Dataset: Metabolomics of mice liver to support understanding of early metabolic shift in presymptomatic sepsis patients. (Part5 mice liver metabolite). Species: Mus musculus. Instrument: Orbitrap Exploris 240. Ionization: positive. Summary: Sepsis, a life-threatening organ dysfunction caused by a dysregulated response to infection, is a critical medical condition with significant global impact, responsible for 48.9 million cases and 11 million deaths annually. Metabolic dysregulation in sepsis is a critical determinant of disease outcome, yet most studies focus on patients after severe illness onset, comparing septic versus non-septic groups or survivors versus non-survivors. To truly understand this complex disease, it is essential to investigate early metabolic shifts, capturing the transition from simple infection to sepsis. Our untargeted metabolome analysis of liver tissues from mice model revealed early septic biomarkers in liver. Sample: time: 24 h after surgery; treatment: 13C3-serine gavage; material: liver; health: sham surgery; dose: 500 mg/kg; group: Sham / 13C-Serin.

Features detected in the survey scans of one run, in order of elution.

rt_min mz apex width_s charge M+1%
6.20 282.143 4.3e5 2 - -
6.20 410.719 3.6e5 3 2 71
6.20 473.760 3.0e5 3 2 51
6.20 260.161 3.0e5 2 - -
6.20 171.113 1.7e5 9 - -
6.20 313.122 1.7e5 4 - -
6.20 605.837 1.7e5 5 - -
6.21 371.716 1.1e6 3 2 34
6.21 265.122 8.1e5 2 - -
6.21 243.134 7.2e5 3 - -
6.21 562.995 5.3e5 3 3 87
6.21 261.144 4.4e5 3 - -
6.21 607.675 3.4e5 3 3 95
6.21 593.345 3.3e5 3 3 109
6.21 797.701 3.1e5 3 - -
6.21 168.099 2.9e5 3 - -
6.21 391.237 2.7e5 3 - -
6.21 638.162 2.5e5 3 - -
6.21 669.708 2.4e5 2 - -
6.21 621.766 2.0e5 3 2 64
6.21 378.202 1.9e5 4 - -
6.21 598.711 1.7e5 3 - -
6.22 599.391 1.2e6 3 1 34
6.22 316.176 1.0e6 3 1 21
6.22 233.150 8.6e5 3 - -
6.22 616.855 6.1e5 3 2 80
6.22 478.264 5.8e5 3 - -
6.22 520.784 5.4e5 3 2 50
6.22 408.740 4.7e5 3 2 57
6.22 588.073 4.5e5 4 - -
6.22 549.986 3.6e5 3 - -
6.22 390.187 3.4e5 3 - -
6.22 713.083 3.4e5 3 - -
6.22 472.324 3.0e5 3 - -
6.22 535.064 2.9e5 3 - -
6.22 502.306 2.2e5 3 - -
6.22 665.673 2.2e5 3 3 70
6.22 374.239 2.1e5 3 - -
6.22 609.829 1.6e5 3 2 78
6.23 415.261 1.9e6 3 2 42
6.23 647.733 5.3e5 3 - -
6.23 652.870 3.9e5 2 - -
6.23 588.323 3.9e5 2 - -
6.23 459.264 2.9e5 3 - -
6.23 535.317 2.2e5 3 - -
6.23 764.388 2.1e5 3 - -
6.23 196.097 2.0e5 3 - -
6.24 658.577 1.8e6 3 - -
6.24 548.481 1.7e6 3 3 88
6.24 548.314 1.0e6 3 - -
6.24 380.229 9.6e5 3 2 42
6.24 324.155 7.7e5 3 1 17
6.24 529.651 7.1e5 3 3 79
6.24 785.081 6.6e5 3 3 117
6.24 147.076 5.9e5 5 - -
6.24 668.759 5.7e5 3 - -
6.24 442.790 5.6e5 3 - -
6.24 662.373 5.4e5 3 - -
6.24 290.171 4.9e5 3 - -
6.24 312.153 4.8e5 3 - -
6.24 668.960 4.7e5 3 - -
6.24 662.573 4.5e5 3 - -
6.24 288.156 4.5e5 3 - -
6.24 346.137 4.4e5 5 - -
6.24 343.198 4.4e5 3 - -
6.24 668.559 4.0e5 3 - -
6.24 669.161 3.9e5 3 - -
6.24 310.137 3.3e5 3 - -
6.24 827.712 2.5e5 2 - -
6.24 669.360 2.4e5 4 - -
6.24 835.697 2.4e5 3 - -
6.24 332.182 2.4e5 6 - -
6.24 557.467 2.3e5 3 - -
6.24 794.476 1.7e5 3 - -
6.26 261.127 1.4e6 3 - -
6.26 332.218 9.6e5 3 - -
6.26 239.137 7.5e5 3 - -
6.26 523.822 7.2e5 3 2 59
6.26 314.207 6.8e5 3 - -
6.26 548.983 4.7e5 3 - -
6.26 317.111 3.7e5 3 - -
6.26 589.313 2.5e5 3 - -
6.26 419.740 1.7e5 3 - -
6.27 354.706 9.2e5 3 2 43
6.27 274.176 6.7e5 3 - -
6.27 297.144 6.1e5 4 - -
6.27 354.200 5.5e5 3 - -
6.27 296.158 4.7e5 3 - -
6.27 530.293 4.1e5 3 - -
6.27 185.128 3.5e5 4 - -
6.27 508.941 2.0e5 3 - -
6.27 415.302 1.7e5 3 - -
6.27 599.318 1.6e5 4 - -
6.27 199.144 1.6e5 9 - -
6.28 320.128 4.2e5 3 - -
6.28 209.138 3.5e5 3 - -
6.28 419.244 2.6e5 3 - -
6.28 806.909 1.8e5 3 - -
6.29 304.187 1.9e6 3 1 14
6.29 326.169 1.1e6 3 - -
6.29 329.218 9.0e5 3 - -
6.29 362.218 5.1e5 3 - -
6.29 446.743 4.6e5 3 2 68
6.29 215.139 4.5e5 3 - -
6.29 798.413 3.2e5 3 - -
6.29 582.322 2.6e5 3 - -
6.29 798.749 2.0e5 4 - -
6.29 187.144 1.7e5 3 - -
6.29 357.213 1.7e5 3 - -
6.30 275.160 1.9e6 3 1 13
6.30 701.773 1.8e6 3 - -
6.30 701.172 1.8e6 3 1 23
6.30 695.386 1.5e6 3 - -
6.30 868.480 1.3e6 3 2 53
6.30 876.463 1.2e6 3 2 53
6.30 694.785 1.1e6 3 1 52
6.30 76.733 9.6e5 2 - -
6.30 76.755 9.5e5 2 - -
6.30 606.323 9.0e5 3 2 60
6.30 625.003 8.9e5 3 3 117
6.30 527.355 8.3e5 3 - -
6.30 701.974 8.2e5 3 - -
6.30 493.708 7.9e5 3 - -
6.30 705.769 7.8e5 3 - -
6.30 584.645 7.7e5 3 3 63
6.30 695.586 7.3e5 3 - -
6.30 876.213 7.2e5 3 2 114
6.30 293.150 7.0e5 3 - -
6.30 584.478 6.7e5 3 3 95
6.30 493.566 6.5e5 3 - -
6.30 76.777 6.0e5 2 - -
6.30 95.916 5.7e5 3 - -
6.30 700.971 5.3e5 3 - -
6.30 493.852 5.0e5 4 - -
6.30 705.969 4.7e5 3 - -
6.30 649.351 4.6e5 2 - -
6.30 705.567 4.3e5 3 - -
6.30 579.322 4.0e5 3 3 55
6.30 486.309 3.9e5 3 3 99
6.30 706.170 3.7e5 3 - -
6.30 539.303 3.5e5 3 3 86
6.30 707.714 3.5e5 3 - -
6.30 699.582 3.2e5 3 - -
6.30 872.474 3.1e5 3 - -
6.30 374.228 3.1e5 3 - -
6.30 698.178 2.8e5 3 - -
6.30 602.313 1.9e5 3 - -
6.30 500.816 1.6e5 3 - -
6.31 441.788 1.2e6 3 2 59
6.31 324.190 8.0e5 3 - -
6.31 868.229 7.7e5 3 2 142
6.31 497.234 5.5e5 3 - -
6.31 481.941 5.5e5 3 3 101
6.31 648.682 5.5e5 3 - -
6.31 358.207 5.2e5 3 - -
6.31 475.252 5.2e5 3 1 37
6.31 615.653 4.9e5 3 - -
6.31 722.408 4.7e5 3 2 87
6.31 566.336 4.4e5 3 2 78
6.31 719.871 4.2e5 2 2 65
6.31 227.175 3.5e5 4 - -
6.31 728.959 3.2e5 3 2 83
6.31 616.320 2.8e5 3 - -
6.31 427.255 2.2e5 3 - -
6.31 294.861 2.0e5 6 - -
6.31 545.252 1.8e5 3 - -
6.32 483.315 1.7e6 3 - -
6.32 72.081 1.5e6 3 - -
6.32 500.356 1.2e6 3 - -
6.32 213.160 8.8e5 3 - -
6.32 289.116 5.8e5 3 - -
6.32 300.192 5.7e5 5 - -
6.32 368.229 5.5e5 2 - -
6.32 132.102 4.8e5 3 - -
6.32 269.126 4.8e5 3 - -
6.32 477.621 4.5e5 3 - -
6.32 409.208 4.3e5 3 - -
6.32 185.165 3.7e5 3 - -
6.32 331.095 3.7e5 3 - -
6.32 880.740 3.5e5 3 - -
6.32 232.168 3.4e5 3 - -
6.32 549.315 3.4e5 4 - -
6.32 659.024 2.7e5 3 - -
6.32 169.086 2.4e5 5 - -
6.32 691.702 2.2e5 3 - -
6.32 654.019 1.6e5 3 - -
6.33 750.884 1.5e6 3 2 86
6.33 295.165 1.2e6 3 - -
6.33 642.318 9.8e5 3 - -
6.33 235.670 8.6e5 3 - -
6.33 468.288 8.3e5 3 - -
6.33 470.334 8.3e5 3 - -
6.33 612.845 6.0e5 3 2 50
6.33 704.796 5.6e5 3 - -
6.33 704.997 5.1e5 3 - -
6.33 592.841 4.2e5 3 - -
6.33 392.182 3.2e5 3 - -
6.33 587.829 3.0e5 4 - -
6.33 423.224 2.5e5 5 - -
6.33 322.175 2.1e5 3 - -
6.34 259.105 1.7e6 3 - -
6.34 120.081 1.6e6 3 - -
6.34 360.202 1.4e6 3 1 22
6.34 694.904 9.6e5 3 2 76
6.34 318.191 6.3e5 3 - -
6.34 500.924 4.7e5 3 3 85
6.34 390.177 4.6e5 3 - -
6.34 353.722 3.9e5 3 - -
6.34 387.272 3.6e5 3 - -
6.34 670.367 2.5e5 3 - -
6.34 183.102 2.4e5 6 - -
6.34 593.313 2.1e5 3 - -
6.34 744.174 1.8e5 3 - -
6.36 130.159 1.7e6 3 - -
6.36 464.196 1.4e6 3 - -
6.36 560.362 1.4e6 3 3 86
6.36 292.129 1.0e6 3 - -
6.36 696.373 9.2e5 3 3 100
6.36 678.339 7.5e5 3 2 103
6.36 573.814 7.1e5 3 2 59
6.36 726.895 6.4e5 3 2 89
6.36 483.738 5.5e5 4 2 52
6.36 837.957 3.6e5 3 - -
6.36 659.386 2.9e5 2 - -
6.36 838.209 2.9e5 3 - -
6.36 172.133 2.8e5 4 - -
6.36 731.395 2.8e5 4 3 126
6.36 418.265 2.2e5 3 - -
6.36 912.481 2.1e5 3 - -
6.36 321.192 2.0e5 3 - -
6.37 537.327 1.4e6 3 2 58
6.37 627.590 1.1e6 3 2 51
6.37 327.201 1.1e6 3 - -
6.37 441.264 1.0e6 3 2 47
6.37 436.237 1.0e6 3 2 43
6.37 627.340 8.5e5 3 2 97
6.37 590.333 7.8e5 2 3 87
6.37 584.341 7.2e5 2 - -
6.37 467.734 6.6e5 3 - -
6.37 452.255 4.7e5 3 - -
6.37 503.325 3.5e5 3 - -
6.37 638.592 3.1e5 3 - -
6.37 187.108 2.8e5 3 - -
6.37 364.700 2.6e5 3 - -
6.37 346.180 2.5e5 3 - -
6.37 395.726 2.2e5 3 2 55
6.37 396.213 2.2e5 3 - -
6.37 638.342 1.7e5 3 - -
6.37 167.107 1.6e5 6 - -
6.38 691.353 1.4e6 3 1 33
6.38 563.851 7.3e5 3 2 70
6.38 565.304 6.8e5 3 3 98
6.38 287.137 5.3e5 3 - -
6.38 319.140 4.9e5 3 - -
6.38 507.267 4.8e5 2 - -
6.38 522.291 4.7e5 3 3 90
6.38 261.127 3.8e5 2 - -
6.38 386.738 3.2e5 3 - -
6.38 595.341 2.9e5 3 - -
6.38 659.355 2.5e5 7 - -
6.38 373.245 2.0e5 7 - -
6.38 569.990 1.6e5 3 - -
6.38 608.339 1.6e5 3 - -
6.38 708.397 1.5e5 4 - -
6.39 540.663 1.7e6 3 3 94
6.39 333.156 1.1e6 3 - -
6.39 272.186 8.8e5 3 - -
6.39 329.150 7.5e5 3 - -
6.39 810.491 4.7e5 3 2 93
6.39 253.164 3.7e5 3 - -
6.39 751.866 2.7e5 3 2 92
6.39 700.695 2.0e5 3 - -
6.39 717.348 1.8e5 2 - -
6.39 511.632 1.7e5 3 3 93
6.40 393.745 1.0e6 3 2 46
6.40 647.364 5.8e5 3 2 69
6.40 591.325 5.8e5 3 - -
6.40 784.941 5.5e5 3 - -
6.40 431.912 5.1e5 3 - -
6.40 784.690 5.0e5 3 - -
6.40 628.154 4.8e5 3 - -
6.40 627.954 4.6e5 3 - -
6.40 784.440 2.9e5 3 - -
6.40 634.314 2.3e5 3 - -
6.40 421.281 2.3e5 4 - -
6.40 632.842 1.8e5 3 - -
6.41 276.134 1.0e6 3 - -
6.41 537.783 8.1e5 3 2 56
6.41 163.075 4.6e5 3 - -
6.41 121.084 4.1e5 3 - -
6.41 202.084 3.4e5 3 - -
6.41 672.711 3.2e5 4 - -
6.41 621.288 3.0e5 3 - -
6.41 672.544 2.5e5 3 3 91
6.41 532.779 2.0e5 3 - -
6.41 577.330 2.0e5 3 - -
6.42 302.207 1.5e6 5 - -
6.42 387.260 7.7e5 3 - -
6.42 507.788 7.6e5 3 1 19
6.42 324.189 6.8e5 4 - -
6.42 786.644 6.7e5 3 - -
6.42 786.845 4.8e5 3 - -
6.42 213.160 4.2e5 6 - -
6.42 503.748 3.4e5 3 2 52
6.42 786.443 3.0e5 3 - -
6.42 328.127 2.8e5 3 - -
6.42 623.368 2.1e5 3 - -
6.42 541.296 2.0e5 3 - -
6.43 482.764 9.2e5 3 2 60
6.43 524.598 8.9e5 3 3 97
6.43 417.745 6.0e5 3 - -
6.43 402.233 5.4e5 3 - -
6.43 366.202 4.3e5 5 - -
6.43 430.208 2.4e5 4 - -
6.43 346.216 2.3e5 3 - -
6.43 552.309 1.9e5 3 - -
6.43 741.921 1.8e5 3 - -
6.45 701.912 1.6e6 3 2 89
6.45 360.202 1.1e6 4 1 21
6.45 780.947 9.9e5 3 2 94
6.45 632.011 6.9e5 3 3 125
6.45 491.254 6.8e5 3 2 56
6.45 105.033 6.5e5 3 - -
6.45 736.075 5.2e5 3 3 89
6.45 180.065 5.0e5 3 - -
6.45 712.903 4.3e5 3 2 78
6.45 786.393 3.8e5 4 2 83
6.45 742.422 3.7e5 3 - -
6.45 641.001 3.7e5 3 3 113
6.45 474.260 2.8e5 3 - -
6.45 767.947 2.8e5 3 - -
6.45 318.203 1.9e5 5 - -
6.45 81.070 1.9e5 3 - -
6.46 202.107 1.6e6 3 - -
6.46 281.150 1.5e6 3 - -
6.46 216.123 1.4e6 3 - -
6.46 272.089 1.1e6 3 - -
6.46 390.202 6.1e5 3 - -
6.46 686.390 5.9e5 3 2 69
6.46 512.299 5.2e5 3 3 84
6.46 589.984 4.9e5 3 3 80
6.46 724.377 4.7e5 5 - -
6.46 528.291 4.4e5 3 - -
6.46 613.330 4.2e5 4 2 63
6.46 684.377 4.0e5 3 - -
6.46 478.765 3.5e5 3 - -
6.46 683.028 3.4e5 3 - -
6.46 683.702 3.3e5 3 - -
6.46 202.180 3.1e5 3 - -
6.46 507.227 1.8e5 3 - -
6.46 515.280 1.6e5 3 - -
6.46 392.719 1.6e5 3 - -
6.47 733.902 1.5e6 3 2 69
6.47 354.200 7.9e5 3 - -
6.47 391.237 6.7e5 3 - -
6.47 421.256 6.4e5 3 - -
6.47 701.044 6.3e5 3 3 95
6.47 645.349 6.2e5 2 - -
6.47 215.139 6.2e5 3 - -
6.47 316.223 4.9e5 3 - -
6.47 526.832 3.8e5 3 - -
6.47 761.101 3.7e5 3 - -
6.47 452.252 3.2e5 3 - -
6.47 334.140 2.6e5 3 - -
6.47 706.887 2.3e5 3 - -
6.47 667.352 2.2e5 3 - -
6.47 156.102 2.2e5 3 - -
6.47 104.963 2.1e5 158 - -
6.47 598.836 1.9e5 3 2 61
6.48 658.359 1.4e6 3 2 67
6.48 359.229 9.4e5 3 - -
6.48 86.096 8.6e5 3 - -
6.48 678.110 5.7e5 3 - -
6.48 678.360 5.6e5 3 - -
6.48 371.228 5.5e5 3 - -
6.48 784.082 5.1e5 3 3 138
6.48 704.386 4.4e5 3 - -
6.48 522.794 4.2e5 3 - -
6.48 583.378 4.1e5 4 2 53
6.48 347.171 3.7e5 3 - -
6.48 620.353 3.5e5 3 - -
6.48 721.396 3.2e5 4 - -
6.48 659.708 3.1e5 3 - -
6.48 722.805 3.1e5 3 - -
6.48 588.314 3.1e5 3 - -
6.48 745.394 2.5e5 3 - -
6.48 645.683 2.5e5 3 - -
6.48 766.397 2.3e5 5 - -
6.48 759.749 2.0e5 3 3 74
6.48 806.392 1.6e5 3 - -
6.49 276.134 1.8e6 3 - -
6.49 267.168 1.1e6 3 - -
6.49 573.817 6.4e5 3 2 51
6.49 249.127 6.4e5 3 - -
6.49 117.070 6.1e5 4 - -
6.49 649.868 5.7e5 3 1 27
6.49 754.892 5.7e5 3 2 76
6.49 298.116 5.4e5 3 - -
6.49 205.083 4.4e5 3 - -
6.49 450.760 3.3e5 3 - -
